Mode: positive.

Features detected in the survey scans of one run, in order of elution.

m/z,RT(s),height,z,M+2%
111.519,442,1.1e1,-,-
112.518,442,7.1e0,-,-
102.091,442,6.8e0,-,-
130.007,442,1.4e1,-,-
156.969,443,1.7e1,-,-
184.987,443,1.4e1,-,-
113.017,443,9.1e0,-,-
117.960,443,8.9e0,-,-
100.009,444,7.1e0,-,-
303.881,444,6.6e0,-,-
241.883,445,1.3e1,-,-
139.026,445,6.1e0,-,-
116.971,445,6.1e0,-,-
115.967,446,2.6e1,-,-
147.967,447,7.8e0,-,-
100.508,448,2.1e1,-,-
131.957,448,6.1e0,-,-
102.016,449,1.8e1,-,-
127.964,449,6.1e0,-,-
112.957,450,2.0e1,-,-
169.976,450,1.8e1,-,-
111.518,450,1.2e1,-,-
145.930,450,1.0e1,-,-
142.989,450,6.1e0,-,-
241.878,451,1.8e1,-,-
112.514,451,9.1e0,-,-
238.069,452,2.4e1,-,-
154.990,452,1.9e1,-,-
156.974,452,1.4e1,-,-
285.067,452,1.3e1,-,-
126.959,452,6.1e0,-,-
323.080,453,3.2e1,-,-
114.971,453,2.2e1,-,-
143.967,453,8.0e0,-,-
112.959,453,2.0e1,-,-
287.062,453,6.1e0,-,-
149.959,454,1.1e1,-,-
145.928,454,1.8e1,-,-
211.128,455,1.3e1,-,-
112.518,455,1.1e1,-,-
685.438,456,5.1e1,-,-
213.150,456,3.9e1,-,-
167.140,456,1.7e1,-,-
525.142,456,8.1e0,-,-
208.945,456,6.1e0,-,-
257.230,456,1.7e1,-,-
426.169,457,1.5e1,-,-
115.965,457,2.0e1,-,-
100.013,458,7.9e0,-,-
158.002,459,2.2e1,-,-
111.520,459,1.3e1,-,-
111.985,460,3.2e1,-,-
113.018,460,7.2e0,-,-
156.996,461,8.3e0,-,-
117.962,461,1.2e1,-,-
310.093,462,2.2e1,-,-
107.083,462,1.2e1,-,-
754.309,462,6.1e0,-,-
119.088,462,3.7e1,-,-
137.133,462,3.6e1,-,-
268.082,462,3.1e1,-,-
239.077,462,2.3e1,-,-
454.280,462,2.0e1,-,-
467.263,462,1.2e1,-,-
599.304,462,1.0e1,-,-
135.118,463,2.6e1,-,-
236.071,463,1.7e1,-,-
155.985,463,6.1e0,-,-
149.128,463,1.1e1,-,-
141.089,463,6.1e0,-,-
154.987,465,1.9e1,-,-
114.971,465,1.2e1,-,-
140.998,465,8.7e0,-,-
169.978,466,1.7e1,-,-
113.020,466,7.1e0,-,-
102.012,468,1.3e1,-,-
165.984,468,8.1e0,-,-
112.514,468,7.1e0,-,-
110.018,468,3.6e1,-,-
115.964,468,2.1e1,-,-
112.957,469,1.6e1,-,-
208.946,469,6.1e0,-,-
163.992,470,5.6e0,-,-
143.958,470,1.4e1,-,-
141.961,472,4.6e1,-,-
171.999,472,1.7e1,-,-
158.005,473,3.3e1,-,-
111.986,473,2.5e1,-,-
141.965,475,4.5e1,-,-
124.954,475,6.1e0,-,-
165.993,475,7.2e0,-,-
680.262,476,3.3e1,-,-
283.245,476,5.1e1,-,-
302.258,477,3.3e1,-,-
682.268,477,2.6e1,-,-
112.956,477,1.2e1,-,-
607.307,477,4.6e1,-,-
487.289,477,2.1e1,-,-
127.039,477,1.0e1,-,-
113.014,477,6.1e0,-,-
